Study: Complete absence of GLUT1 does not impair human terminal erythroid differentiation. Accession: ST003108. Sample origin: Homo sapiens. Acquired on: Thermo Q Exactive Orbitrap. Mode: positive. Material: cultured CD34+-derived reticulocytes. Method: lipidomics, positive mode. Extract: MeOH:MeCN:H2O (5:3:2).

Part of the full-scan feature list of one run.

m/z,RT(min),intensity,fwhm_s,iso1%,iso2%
244.061,4.78,4.1e4,6,-,-
176.983,4.78,3.6e4,5,-,-
221.222,4.80,1.4e5,5,-,-
200.096,4.80,1.4e5,6,-,-
160.007,4.80,1.4e5,6,-,-
217.111,4.80,1.1e5,5,-,-
143.981,4.80,1.0e5,6,-,-
159.970,4.80,9.9e4,6,-,-
217.012,4.80,9.5e4,39,-,-
142.991,4.80,9.0e4,6,-,-
211.012,4.80,8.7e4,6,-,-
237.063,4.80,8.2e4,5,-,-
179.048,4.80,8.1e4,8,-,-
216.017,4.80,7.8e4,5,-,-
184.018,4.80,7.7e4,6,-,-
150.128,4.80,7.1e4,9,-,-
215.983,4.80,7.0e4,8,-,-
205.110,4.80,6.9e4,6,-,-
241.086,4.80,6.6e4,5,-,-
368.425,4.80,6.5e4,8,-,-
236.043,4.80,6.0e4,40,-,-
327.271,4.80,2.3e4,5,-,-
239.978,4.82,1.1e5,4,-,-
157.991,4.82,1.0e5,5,-,-
176.997,4.82,9.3e4,5,-,-
365.105,4.82,8.8e4,5,-,-
175.985,4.82,7.5e4,6,-,-
380.183,4.82,6.9e4,6,-,-
398.194,4.82,6.3e4,5,-,-
127.123,4.82,6.2e4,42,-,-
129.102,4.82,4.6e4,4,-,-
249.205,4.84,9.8e4,5,-,-
280.954,4.84,9.8e4,5,-,-
231.218,4.84,9.6e4,5,-,-
142.939,4.84,4.9e4,5,-,-
362.957,4.84,3.6e4,5,-,-
414.270,4.84,2.9e4,6,-,-
249.898,4.84,2.8e4,6,-,-
205.065,4.87,5.9e4,6,-,-
226.988,4.87,5.2e4,6,-,-
